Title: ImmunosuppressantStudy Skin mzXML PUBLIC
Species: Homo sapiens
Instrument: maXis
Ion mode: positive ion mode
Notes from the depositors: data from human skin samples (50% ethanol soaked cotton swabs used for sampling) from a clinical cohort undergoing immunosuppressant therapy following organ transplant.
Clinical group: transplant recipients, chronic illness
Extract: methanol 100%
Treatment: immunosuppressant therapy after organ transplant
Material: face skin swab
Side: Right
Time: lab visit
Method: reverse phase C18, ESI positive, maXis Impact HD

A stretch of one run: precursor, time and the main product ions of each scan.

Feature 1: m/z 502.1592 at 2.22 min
BEGIN PEAKS
	127.0365 [18]
	133.1024 [16]
	188.0917 [16]
	211.0572 [18]
	213.1163 [24]
	229.0671 [16]
	241.0860 [15]
	243.1236 [18]
	245.0120 [19]
	251.1156 [16]
	254.1079 [16]
	262.0692 [18]
	267.1583 [15]
	275.0713 [22]
	287.1159 [17]
	319.0882 [16]
	334.0544 [16]
	348.0881 [16]
	400.8542 [17]
	471.3877 [16]
	486.1476 [23]
	502.1586 [100]
END PEAKS

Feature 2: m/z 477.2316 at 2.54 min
BEGIN PEAKS
	85.0450 [6]
	87.0325 [5]
	87.0490 [5]
	97.0299 [5]
	105.0678 [5]
	107.0505 [13]
	108.0553 [7]
	115.0374 [8]
	131.0518 [10]
	133.0492 [8]
	149.0643 [5]
	151.0430 [8]
	165.0519 [5]
	184.0594 [5]
	186.0995 [7]
	221.0575 [5]
	227.1003 [8]
	241.0755 [8]
	278.0941 [5]
	336.1287 [5]
	395.9572 [5]
	477.2297 [100]
END PEAKS

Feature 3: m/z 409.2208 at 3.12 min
BEGIN PEAKS
	111.0454 [11]
	133.1001 [10]
	135.0802 [12]
	148.0829 [9]
	149.0966 [8]
	161.1253 [8]
	167.0708 [14]
	177.0887 [10]
	181.0513 [11]
	183.1004 [10]
	185.1342 [8]
	187.1114 [10]
	213.0233 [8]
	246.1574 [8]
	250.1081 [10]
	267.1356 [8]
	324.3316 [8]
	357.1450 [9]
	391.2083 [20]
	392.2116 [10]
	407.2009 [25]
	409.2188 [100]
END PEAKS

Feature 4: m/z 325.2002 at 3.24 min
BEGIN PEAKS
	95.0510 [10]
	103.0566 [10]
	107.0881 [8]
	125.0963 [8]
	131.0479 [7]
	131.0883 [7]
	137.0612 [13]
	140.9915 [7]
	147.0818 [8]
	149.0972 [7]
	151.0756 [10]
	153.0543 [10]
	163.1098 [11]
	165.0904 [7]
	181.0521 [15]
	225.1488 [7]
	228.0927 [7]
	238.1411 [7]
	273.1516 [7]
	274.2290 [9]
	323.1817 [9]
	325.1974 [100]
END PEAKS

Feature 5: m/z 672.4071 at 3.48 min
BEGIN PEAKS
	89.0630 [5]
	133.0878 [8]
	137.0600 [16]
	140.0464 [4]
	151.0398 [40]
	151.0779 [4]
	169.0481 [7]
	181.0502 [100]
	182.0538 [14]
	199.0583 [9]
	219.1038 [5]
	295.0798 [5]
	299.1300 [4]
	313.0905 [5]
	325.0906 [7]
	331.1565 [6]
	343.1037 [6]
END PEAKS

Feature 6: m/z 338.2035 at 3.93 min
BEGIN PEAKS
	97.0671 [34]
	105.0673 [30]
	121.0661 [35]
	144.0622 [37]
	144.0861 [31]
	147.0703 [30]
	147.1182 [66]
	157.1016 [30]
	167.0673 [41]
	183.1016 [29]
	235.1387 [32]
	245.1274 [37]
	249.1447 [43]
	277.2148 [37]
	280.0402 [31]
	290.2152 [44]
	291.1576 [44]
	293.1811 [32]
	296.1037 [32]
	319.1852 [59]
	336.1819 [36]
	338.2032 [100]
END PEAKS

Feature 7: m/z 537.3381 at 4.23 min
BEGIN PEAKS
	95.0665 [6]
	123.0830 [8]
	133.0698 [7]
	161.0924 [8]
	181.0486 [10]
	184.0735 [6]
	207.1000 [6]
	213.1599 [7]
	245.1410 [8]
	265.1689 [7]
	267.1128 [7]
	271.0605 [9]
	309.1689 [9]
	320.1563 [6]
	337.2012 [8]
	349.1974 [7]
	389.2257 [6]
	419.2422 [9]
	477.2844 [11]
	517.3068 [7]
	535.3223 [52]
	537.3390 [100]
END PEAKS

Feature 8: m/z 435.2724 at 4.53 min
BEGIN PEAKS
	125.0986 [15]
	145.0656 [13]
	151.1067 [12]
	153.0912 [12]
	158.0563 [8]
	161.0597 [12]
	165.0904 [12]
	183.0990 [9]
	189.1170 [18]
	191.1060 [12]
	227.1268 [14]
	245.1427 [18]
	248.1367 [9]
	331.0877 [9]
	334.1130 [9]
	389.2388 [9]
	399.2315 [10]
	417.2192 [9]
	417.2649 [12]
	419.2430 [12]
	433.2552 [40]
	435.2704 [100]
END PEAKS

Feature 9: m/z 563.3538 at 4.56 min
BEGIN PEAKS
	99.0443 [17]
	111.0518 [13]
	113.1031 [12]
	149.1328 [17]
	191.0736 [12]
	195.1002 [14]
	215.1447 [15]
	227.1324 [17]
	251.1179 [13]
	275.1289 [13]
	293.1379 [15]
	305.0853 [14]
	307.1876 [13]
	309.1611 [13]
	321.1919 [14]
	447.2459 [18]
	447.2751 [23]
	449.2764 [13]
	508.6672 [12]
	560.3264 [17]
	561.3375 [56]
	563.3539 [100]
END PEAKS

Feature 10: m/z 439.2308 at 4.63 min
BEGIN PEAKS
	105.0694 [10]
	109.0629 [8]
	111.0801 [8]
	125.0980 [12]
	127.1129 [8]
	135.0809 [8]
	140.0738 [9]
	145.0511 [9]
	149.0622 [9]
	151.0406 [8]
	153.0590 [8]
	171.1365 [12]
	175.0488 [8]
	182.1113 [8]
	200.1447 [8]
	211.0930 [8]
	211.1513 [8]
	234.1200 [8]
	436.2703 [11]
	437.2486 [9]
	437.2867 [21]
	439.2297 [100]
END PEAKS

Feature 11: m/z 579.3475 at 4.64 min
BEGIN PEAKS
	109.0670 [15]
	125.0980 [18]
	137.0566 [13]
	139.0748 [17]
	195.0723 [13]
	205.1240 [14]
	213.1105 [15]
	242.1962 [15]
	323.0992 [12]
	335.1859 [21]
	335.2113 [13]
	337.1976 [21]
	353.1962 [13]
	379.2120 [18]
	395.1691 [15]
	435.2346 [17]
	439.2249 [16]
	463.2659 [20]
	521.3182 [24]
	577.2811 [13]
	577.3348 [52]
	579.3493 [100]
END PEAKS

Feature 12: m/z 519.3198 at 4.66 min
BEGIN PEAKS
	95.0886 [16]
	125.0987 [13]
	136.0874 [11]
	163.1133 [11]
	171.1003 [14]
	189.1117 [12]
	217.1525 [10]
	218.1227 [13]
	223.1352 [14]
	227.1309 [20]
	245.1401 [12]
	249.1517 [15]
	345.1935 [12]
	360.1945 [11]
	401.2193 [12]
	409.2229 [10]
	461.2886 [11]
	503.3308 [12]
	505.3509 [12]
	517.2952 [20]
	517.3036 [30]
	519.3266 [100]
END PEAKS

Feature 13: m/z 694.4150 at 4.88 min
BEGIN PEAKS
	89.0620 [11]
	96.0455 [10]
	133.0869 [16]
	140.0889 [9]
	159.1188 [15]
	171.1381 [100]
	172.1414 [25]
	177.0069 [11]
	184.0777 [13]
	199.0945 [10]
	251.1252 [10]
	291.1598 [10]
	303.2032 [10]
	317.2129 [14]
	321.1585 [10]
	349.1764 [15]
	367.1750 [10]
	407.2110 [10]
	408.2605 [10]
	607.3585 [13]
	691.3608 [10]
	692.3893 [12]
END PEAKS

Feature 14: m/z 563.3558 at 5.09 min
BEGIN PEAKS
	125.0942 [18]
	133.1058 [14]
	157.0878 [17]
	161.1354 [12]
	163.1149 [13]
	171.1196 [12]
	173.1385 [13]
	185.1308 [11]
	217.1465 [12]
	227.1299 [15]
	239.0909 [11]
	245.1414 [14]
	251.1282 [21]
	252.1330 [14]
	335.1891 [15]
	347.2250 [16]
	349.1962 [20]
	363.2083 [20]
	447.2673 [12]
	560.3253 [12]
	561.3365 [39]
	563.3548 [100]
END PEAKS

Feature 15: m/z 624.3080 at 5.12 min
BEGIN PEAKS
	393.9698 [5]
	455.9861 [5]
	477.9894 [6]
	540.0059 [18]
	558.0154 [7]
	622.0287 [100]
END PEAKS

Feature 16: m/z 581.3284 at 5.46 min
BEGIN PEAKS
	101.1029 [10]
	149.0623 [14]
	149.0968 [20]
	159.1221 [10]
	187.1115 [10]
	189.1115 [19]
	211.0946 [28]
	227.1310 [23]
	277.1750 [11]
	329.1843 [11]
	337.1995 [14]
	377.2694 [13]
	379.2132 [18]
	393.2261 [14]
	395.2048 [11]
	409.2209 [26]
	421.2219 [23]
	485.1937 [12]
	578.3344 [10]
	578.4008 [11]
	579.3486 [27]
	581.3275 [100]
END PEAKS

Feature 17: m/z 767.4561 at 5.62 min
BEGIN PEAKS
	143.0697 [10]
	183.1582 [8]
	184.0736 [14]
	189.1120 [19]
	190.1253 [7]
	209.1176 [10]
	211.0950 [12]
	227.1275 [15]
	227.2007 [14]
	228.2072 [10]
	229.1476 [9]
	249.1095 [10]
	353.2334 [9]
	423.2308 [8]
	435.2521 [11]
	437.2098 [19]
	438.2213 [11]
	571.3298 [8]
	579.3387 [10]
	580.3574 [9]
	765.4335 [27]
	767.4541 [100]
END PEAKS

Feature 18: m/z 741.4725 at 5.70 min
BEGIN PEAKS
	89.0613 [16]
	125.0986 [14]
	133.0868 [18]
	171.1026 [11]
	173.1123 [10]
	177.1175 [16]
	189.1121 [12]
	193.1211 [9]
	213.1151 [12]
	227.1282 [22]
	227.2002 [100]
	228.2063 [27]
	245.1431 [10]
	261.1295 [9]
	305.1578 [18]
	351.2198 [12]
	381.2266 [18]
	397.2240 [16]
	437.2279 [9]
	553.3033 [9]
	738.4479 [11]
	739.4382 [15]
END PEAKS

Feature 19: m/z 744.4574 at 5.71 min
BEGIN PEAKS
	89.0614 [16]
	133.0850 [8]
	161.0949 [8]
	175.0993 [9]
	189.1128 [11]
	207.1356 [8]
	227.1301 [20]
	227.2001 [100]
	228.2047 [21]
	235.0990 [7]
	243.1242 [7]
	275.1988 [8]
	277.2116 [7]
	383.2061 [10]
	400.2416 [7]
	438.2378 [7]
	481.2608 [7]
	483.3621 [8]
	487.3287 [7]
	525.2900 [10]
	553.3039 [7]
	567.2921 [7]
END PEAKS

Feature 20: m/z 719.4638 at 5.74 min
BEGIN PEAKS
	95.0872 [5]
	109.0317 [5]
	109.1066 [5]
	111.0424 [5]
	133.0870 [17]
	155.0686 [6]
	173.0967 [4]
	183.1770 [5]
	199.0969 [5]
	221.1369 [5]
	227.1299 [7]
	227.2015 [100]
	228.2028 [18]
	255.2381 [5]
	287.1519 [14]
	305.1652 [4]
	375.2051 [4]
	415.2586 [4]
	437.2349 [6]
	716.4518 [4]
	717.4021 [5]
	717.4654 [4]
END PEAKS

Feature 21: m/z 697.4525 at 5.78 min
BEGIN PEAKS
	89.0620 [6]
	109.0650 [4]
	109.1028 [5]
	113.0629 [7]
	125.0990 [5]
	133.0869 [14]
	143.0863 [5]
	151.1103 [5]
	167.1059 [5]
	173.0787 [6]
	175.0965 [5]
	199.0941 [5]
	221.1424 [6]
	227.1302 [12]
	227.2009 [100]
	228.2062 [19]
	239.1499 [7]
	267.1541 [5]
	349.1802 [5]
	375.1998 [5]
	694.4206 [5]
	695.3951 [7]
END PEAKS

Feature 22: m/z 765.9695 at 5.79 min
BEGIN PEAKS
	89.0610 [4]
	95.0865 [5]
	107.0873 [5]
	125.0976 [4]
	133.0881 [7]
	177.1133 [7]
	227.2013 [100]
	228.2056 [18]
	243.1193 [5]
	283.1718 [5]
	305.1531 [6]
	375.1982 [5]
	437.2318 [5]
	579.3450 [4]
	763.4098 [4]
	764.4220 [4]
END PEAKS

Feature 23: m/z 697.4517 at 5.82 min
BEGIN PEAKS
	95.0874 [6]
	125.0620 [4]
	133.0878 [9]
	167.1081 [5]
	171.1189 [5]
	189.1263 [6]
	193.1238 [5]
	209.1212 [6]
	227.1273 [5]
	227.2012 [100]
	228.2039 [26]
	239.1513 [6]
	245.1363 [5]
	261.1321 [5]
	269.1393 [5]
	287.1455 [8]
	327.1964 [7]
	331.1789 [6]
	387.2405 [5]
	463.2386 [5]
	695.3467 [5]
	695.4121 [11]
END PEAKS

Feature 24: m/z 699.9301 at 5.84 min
BEGIN PEAKS
	109.0670 [6]
	133.0879 [11]
	139.0748 [5]
	149.0941 [7]
	161.0950 [5]
	177.1088 [7]
	184.0733 [5]
	193.1187 [6]
	217.1031 [5]
	227.1299 [8]
	227.2003 [100]
	228.2018 [16]
	229.2109 [6]
	233.1580 [6]
	243.1201 [9]
	283.1591 [5]
	305.1603 [6]
	331.1813 [6]
	375.2050 [6]
	437.2381 [6]
	587.3328 [5]
	697.4233 [7]
END PEAKS

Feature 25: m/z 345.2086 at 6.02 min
BEGIN PEAKS
	105.0336 [100]
	105.0766 [6]
	106.0380 [13]
	136.0826 [4]
	139.1123 [4]
	163.0752 [40]
	164.0778 [11]
	171.0147 [4]
	192.0523 [4]
	255.2340 [8]
	283.2636 [4]
	298.3092 [5]
END PEAKS

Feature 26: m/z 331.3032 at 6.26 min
BEGIN PEAKS
	91.0551 [8]
	95.0899 [4]
	119.0876 [10]
	227.2011 [15]
	240.2679 [27]
	241.2690 [8]
	254.2485 [100]
	255.2507 [18]
	256.2527 [4]
END PEAKS

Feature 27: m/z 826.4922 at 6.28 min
BEGIN PEAKS
	89.0619 [14]
	125.0971 [29]
	147.1225 [12]
	184.0759 [25]
	189.1112 [15]
	201.1508 [11]
	227.1298 [100]
	227.1991 [16]
	245.1383 [81]
	246.1357 [12]
	255.2313 [77]
	256.2358 [11]
	305.1560 [13]
	313.2724 [54]
	314.2773 [12]
	410.2917 [30]
	441.2790 [63]
	483.3664 [39]
	484.3756 [16]
	569.3129 [12]
	823.5053 [15]
	826.4895 [22]
END PEAKS

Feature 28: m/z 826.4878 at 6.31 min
BEGIN PEAKS
	125.0978 [12]
	171.1053 [8]
	172.1052 [7]
	184.0769 [6]
	189.1120 [20]
	227.1278 [100]
	228.1323 [14]
	242.2831 [7]
	243.1239 [6]
	245.1387 [94]
	246.1421 [13]
	247.1448 [6]
	255.2300 [18]
	313.2742 [88]
	314.2780 [29]
	437.2543 [6]
	441.2824 [15]
	483.3685 [44]
	484.3735 [12]
	824.4802 [6]
	824.5613 [6]
	826.4892 [14]
END PEAKS

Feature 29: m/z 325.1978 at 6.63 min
BEGIN PEAKS
	93.0740 [15]
	113.0628 [15]
	135.0446 [20]
	137.0111 [17]
	145.0175 [16]
	147.1258 [18]
	161.0984 [29]
	186.2225 [100]
	187.2270 [18]
	199.0390 [16]
	284.9402 [17]
	293.1844 [16]
	323.1814 [18]
END PEAKS

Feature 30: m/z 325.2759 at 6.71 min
BEGIN PEAKS
	97.0318 [25]
	103.0781 [28]
	109.1026 [17]
	127.1092 [17]
	135.1156 [21]
	145.1204 [17]
	184.2092 [21]
	185.2083 [19]
	186.2202 [100]
	187.2325 [28]
	193.0859 [21]
	201.1496 [17]
	209.1233 [26]
END PEAKS

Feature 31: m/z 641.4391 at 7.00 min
BEGIN PEAKS
	107.0853 [11]
	124.0821 [10]
	133.0876 [28]
	161.0619 [14]
	175.1086 [18]
	175.1473 [12]
	177.1107 [20]
	184.0753 [39]
	187.1468 [13]
	227.1322 [11]
	227.2028 [16]
	311.2935 [100]
	312.3005 [18]
	331.2311 [12]
	397.2227 [11]
	435.3222 [11]
	453.3362 [14]
	559.4100 [17]
	638.4086 [11]
	639.3946 [19]
	639.4144 [14]
	639.4232 [12]
END PEAKS

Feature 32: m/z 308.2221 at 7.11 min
BEGIN PEAKS
	105.0711 [4]
	133.0661 [19]
	135.0452 [63]
	146.0730 [9]
	161.0606 [65]
	161.0971 [100]
	162.0636 [7]
	177.0551 [5]
END PEAKS

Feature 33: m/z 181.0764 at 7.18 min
BEGIN PEAKS
	77.0407 [5]
	79.0550 [5]
	89.0402 [20]
	90.0471 [22]
	92.0265 [6]
	102.0478 [6]
	103.0556 [30]
	104.0592 [5]
	105.0713 [8]
	118.0427 [72]
	119.0468 [10]
	133.0660 [100]
	134.0699 [16]
	161.0603 [19]
END PEAKS

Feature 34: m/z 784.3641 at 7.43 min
BEGIN PEAKS
	119.0524 [4]
	147.0487 [19]
	189.1548 [5]
	191.0723 [9]
	195.0555 [5]
	266.9981 [8]
	285.0107 [9]
	303.0217 [6]
	311.2934 [11]
	327.2652 [5]
	355.0706 [100]
	356.0705 [44]
	357.0684 [15]
	358.0723 [5]
	373.0803 [24]
	374.0855 [7]
	375.0804 [5]
	399.1043 [5]
	407.3640 [5]
	453.2461 [4]
	781.4216 [5]
	781.5357 [5]
END PEAKS

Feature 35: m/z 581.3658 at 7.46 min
BEGIN PEAKS
	141.0910 [5]
	151.0725 [5]
	161.0623 [6]
	163.0752 [6]
	175.1138 [4]
	179.1007 [4]
	194.0059 [4]
	199.1375 [4]
	201.0305 [4]
	201.1483 [12]
	211.1385 [4]
	283.1943 [7]
	283.2664 [11]
	325.2094 [4]
	381.2256 [28]
	382.2314 [6]
	383.2333 [4]
	437.2519 [4]
	543.3096 [6]
	579.3248 [6]
	579.3932 [8]
	581.3662 [100]
END PEAKS

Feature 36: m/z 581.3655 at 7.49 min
BEGIN PEAKS
	135.0811 [6]
	141.0901 [5]
	161.0618 [4]
	183.1052 [8]
	185.0444 [5]
	201.1498 [15]
	202.1521 [8]
	255.1198 [6]
	255.2318 [8]
	283.2255 [6]
	283.2623 [51]
	284.2634 [6]
	285.2044 [5]
	292.2002 [5]
	309.2803 [5]
	311.3015 [5]
	381.2230 [46]
	382.2250 [8]
	437.2548 [9]
	578.3776 [5]
	579.3945 [5]
	581.3657 [100]
END PEAKS

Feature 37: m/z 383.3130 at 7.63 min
BEGIN PEAKS
	83.0497 [5]
	91.0575 [5]
	92.0675 [5]
	93.0695 [5]
	95.0837 [4]
	107.0859 [6]
	109.1022 [6]
	111.0497 [5]
	121.1000 [6]
	143.0793 [5]
	147.0608 [5]
	155.9851 [6]
	157.1091 [6]
	160.1209 [5]
	163.0752 [7]
	164.1527 [6]
	181.0782 [5]
	214.2505 [10]
	233.0853 [6]
	324.3230 [8]
	381.3043 [6]
	383.3121 [100]
END PEAKS

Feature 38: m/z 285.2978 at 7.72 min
BEGIN PEAKS
	79.0555 [22]
	88.0785 [54]
	91.0563 [24]
	93.0791 [19]
	94.0792 [24]
	95.0855 [21]
	100.0763 [27]
	102.0932 [55]
	105.0658 [17]
	107.0870 [17]
	109.1015 [16]
	111.0413 [19]
	111.0833 [21]
	116.1102 [19]
	121.0992 [19]
	135.1140 [23]
	167.1437 [21]
	172.1671 [17]
	186.1865 [30]
	242.2477 [19]
	266.2792 [16]
	285.2973 [100]
END PEAKS

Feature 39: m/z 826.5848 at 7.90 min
BEGIN PEAKS
	155.0700 [9]
	171.1386 [19]
	209.1177 [4]
	227.2008 [25]
	228.2070 [5]
	243.1213 [4]
	255.2316 [4]
	311.2952 [100]
	312.2974 [35]
	313.2986 [5]
	809.5513 [5]
END PEAKS

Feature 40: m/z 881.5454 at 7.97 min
BEGIN PEAKS
	199.1695 [5]
	227.2008 [100]
	228.2048 [27]
	229.2079 [4]
	255.2324 [7]
	393.2050 [4]
	437.2310 [4]
	481.2555 [6]
	879.5939 [5]
	881.5427 [49]
END PEAKS

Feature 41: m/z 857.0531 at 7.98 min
BEGIN PEAKS
	199.1685 [5]
	227.2014 [100]
	228.2042 [18]
	255.2329 [4]
END PEAKS

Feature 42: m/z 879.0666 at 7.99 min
BEGIN PEAKS
	133.0867 [11]
	171.1395 [4]
	199.1713 [9]
	227.2012 [100]
	228.2046 [16]
	255.2330 [9]
	262.2529 [17]
	263.2543 [5]
	271.2264 [4]
	437.2363 [4]
	451.3373 [5]
	516.4781 [5]
	534.4908 [6]
END PEAKS

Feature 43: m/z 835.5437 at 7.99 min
BEGIN PEAKS
	133.0863 [6]
	227.2013 [100]
	228.2039 [16]
	255.2321 [4]
END PEAKS

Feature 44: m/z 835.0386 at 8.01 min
BEGIN PEAKS
	133.0874 [7]
	199.1691 [5]
	227.2008 [100]
	228.2038 [16]
END PEAKS

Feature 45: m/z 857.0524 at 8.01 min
BEGIN PEAKS
	133.0869 [7]
	147.0490 [9]
	199.1689 [5]
	227.2006 [100]
	228.2039 [15]
	255.2303 [8]
	359.0287 [14]
	360.0301 [5]
	429.0898 [19]
	430.0880 [8]
END PEAKS

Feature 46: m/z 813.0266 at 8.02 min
BEGIN PEAKS
	133.0874 [6]
	199.1715 [4]
	227.2006 [100]
	228.2046 [18]
	429.0852 [5]
END PEAKS

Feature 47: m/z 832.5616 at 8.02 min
BEGIN PEAKS
	133.0858 [14]
	177.1127 [5]
	227.2007 [100]
	228.2050 [16]
	255.2325 [6]
	283.2633 [5]
	505.3478 [5]
END PEAKS

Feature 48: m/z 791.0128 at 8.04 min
BEGIN PEAKS
	133.0867 [5]
	177.1127 [5]
	227.2007 [100]
	228.2046 [18]
	255.2328 [5]
END PEAKS

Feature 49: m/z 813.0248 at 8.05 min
BEGIN PEAKS
	133.0862 [9]
	147.0477 [5]
	177.1132 [4]
	199.1678 [6]
	227.2006 [100]
	228.2040 [21]
	255.2331 [7]
	359.0275 [13]
	429.0894 [10]
END PEAKS

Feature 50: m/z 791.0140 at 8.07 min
BEGIN PEAKS
	133.0874 [6]
	177.1115 [5]
	199.1713 [5]
	227.2009 [100]
	228.2045 [18]
	255.2320 [7]
	283.2641 [6]
END PEAKS

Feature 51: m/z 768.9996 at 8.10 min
BEGIN PEAKS
	133.0887 [4]
	171.1397 [5]
	183.1741 [5]
	227.2005 [100]
	228.2046 [14]
	255.2326 [7]
	283.2610 [12]
END PEAKS

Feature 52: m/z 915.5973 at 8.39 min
BEGIN PEAKS
	89.0609 [6]
	133.0862 [15]
	177.1123 [14]
	227.1384 [6]
	227.2012 [100]
	228.2054 [18]
	243.1274 [6]
	255.2316 [87]
	256.2350 [25]
	261.1338 [6]
	283.2618 [27]
	284.2626 [7]
	311.2961 [17]
	312.2941 [6]
	331.1741 [8]
	481.2580 [7]
	515.3534 [7]
	525.2880 [8]
	551.2995 [6]
	569.3112 [6]
	913.6038 [7]
	915.5981 [17]
END PEAKS

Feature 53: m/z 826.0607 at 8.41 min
BEGIN PEAKS
	95.0878 [6]
	111.0440 [5]
	124.0845 [5]
	133.0871 [18]
	171.1388 [5]
	177.1127 [11]
	189.1101 [5]
	227.1287 [6]
	227.2017 [93]
	228.2041 [20]
	243.1219 [6]
	255.2330 [100]
	256.2374 [8]
	261.1255 [4]
	283.2625 [7]
	311.2957 [11]
	423.3285 [7]
	481.2616 [7]
	483.3676 [4]
	823.5309 [4]
	823.5919 [6]
	824.5581 [6]
END PEAKS

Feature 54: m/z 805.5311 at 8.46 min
BEGIN PEAKS
	89.0603 [5]
	177.1134 [6]
	211.2076 [6]
	227.2010 [90]
	228.2028 [19]
	255.2320 [100]
	256.2370 [21]
	283.2635 [7]
	284.2657 [5]
	287.1425 [5]
	311.2958 [6]
	393.2118 [5]
	437.2312 [4]
	803.5610 [7]
	805.5338 [6]
END PEAKS

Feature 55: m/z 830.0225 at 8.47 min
BEGIN PEAKS
	95.0864 [6]
	133.0848 [10]
	145.0990 [5]
	183.1747 [6]
	190.1116 [4]
	199.0975 [6]
	211.2068 [5]
	227.1277 [7]
	227.2011 [100]
	228.2030 [22]
	255.2317 [73]
	256.2350 [16]
	257.2392 [6]
	275.1970 [5]
	283.2622 [23]
	311.2956 [9]
	312.2942 [5]
	437.2389 [9]
	481.2589 [9]
	525.2861 [6]
	537.3530 [5]
	830.0239 [81]
END PEAKS

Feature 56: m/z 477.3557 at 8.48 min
BEGIN PEAKS
	95.0879 [10]
	97.0671 [9]
	119.0695 [10]
	121.0683 [11]
	123.0747 [6]
	125.0586 [9]
	139.0771 [8]
	141.0900 [8]
	153.0491 [8]
	157.1112 [10]
	163.0764 [9]
	164.1143 [9]
	173.1464 [10]
	177.1020 [9]
	191.1041 [10]
	193.0886 [13]
	201.1291 [8]
	313.2383 [16]
	351.2012 [9]
	475.2655 [10]
	475.3331 [7]
	477.3546 [100]
END PEAKS

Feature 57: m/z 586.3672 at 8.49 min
BEGIN PEAKS
	95.0863 [14]
	97.1162 [7]
	101.0608 [6]
	111.0835 [7]
	131.0878 [7]
	153.1354 [7]
	187.1114 [10]
	199.1670 [7]
	223.0969 [8]
	227.2003 [100]
	228.2031 [28]
	229.2052 [7]
	255.2258 [8]
	275.1675 [7]
	277.1352 [8]
	293.1706 [7]
	313.2404 [7]
	317.1745 [9]
	325.2038 [6]
	411.3614 [12]
	531.3627 [7]
	586.3711 [42]
END PEAKS

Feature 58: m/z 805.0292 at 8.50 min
BEGIN PEAKS
	95.0870 [5]
	133.0869 [4]
	199.1695 [8]
	227.2006 [84]
	228.2043 [12]
	255.2317 [100]
	256.2363 [20]
	283.2631 [8]
	287.1485 [4]
	481.2633 [4]
	515.3568 [5]
	801.5468 [5]
END PEAKS

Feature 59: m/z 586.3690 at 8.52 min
BEGIN PEAKS
	109.1039 [11]
	111.0802 [7]
	127.0760 [9]
	153.0922 [8]
	161.0975 [7]
	199.1669 [8]
	225.0800 [8]
	227.2008 [100]
	228.2044 [27]
	233.1135 [9]
	255.2299 [13]
	261.1478 [8]
	277.2215 [7]
	283.2606 [8]
	293.2072 [10]
	303.1567 [8]
	305.1621 [10]
	317.1741 [11]
	318.1747 [7]
	331.1540 [8]
	409.2588 [8]
	586.3759 [20]
END PEAKS

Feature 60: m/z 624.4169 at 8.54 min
BEGIN PEAKS
	113.0594 [5]
	201.1524 [3]
	255.1607 [3]
	257.1754 [16]
	269.2468 [5]
	283.2620 [3]
	313.2009 [4]
	313.2781 [3]
	314.2055 [3]
	331.9533 [3]
	337.1984 [5]
	413.9809 [3]
	457.3133 [4]
	479.2970 [8]
	480.3040 [5]
	540.0070 [7]
	558.0205 [4]
	622.0287 [67]
	624.4146 [100]
END PEAKS

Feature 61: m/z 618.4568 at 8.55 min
BEGIN PEAKS
	113.0623 [20]
	139.0748 [14]
	145.1224 [14]
	201.1491 [95]
	255.1614 [17]
	257.1742 [100]
	258.1750 [19]
	261.1450 [15]
	313.1999 [27]
	327.2513 [60]
	328.2614 [17]
	333.1669 [29]
	361.1981 [46]
	362.2061 [19]
	393.9684 [15]
	411.3591 [15]
	457.3141 [57]
	477.9927 [30]
	540.0070 [33]
	558.0248 [25]
	615.4225 [22]
	616.4222 [13]
END PEAKS

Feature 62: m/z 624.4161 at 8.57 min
BEGIN PEAKS
	99.1169 [4]
	113.0615 [8]
	127.1134 [4]
	153.0910 [4]
	255.1575 [5]
	257.1759 [47]
	258.1789 [7]
	283.2604 [5]
	313.2000 [7]
	337.1942 [10]
	457.3156 [7]
	475.9925 [4]
	477.9859 [6]
	479.2987 [17]
	480.3039 [6]
	540.0061 [15]
	541.0070 [6]
	558.0166 [4]
	622.0282 [99]
	624.4141 [100]
END PEAKS

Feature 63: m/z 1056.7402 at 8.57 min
BEGIN PEAKS
	199.1698 [9]
	227.2005 [100]
	228.2040 [15]
	255.2325 [8]
	1056.7389 [13]
END PEAKS
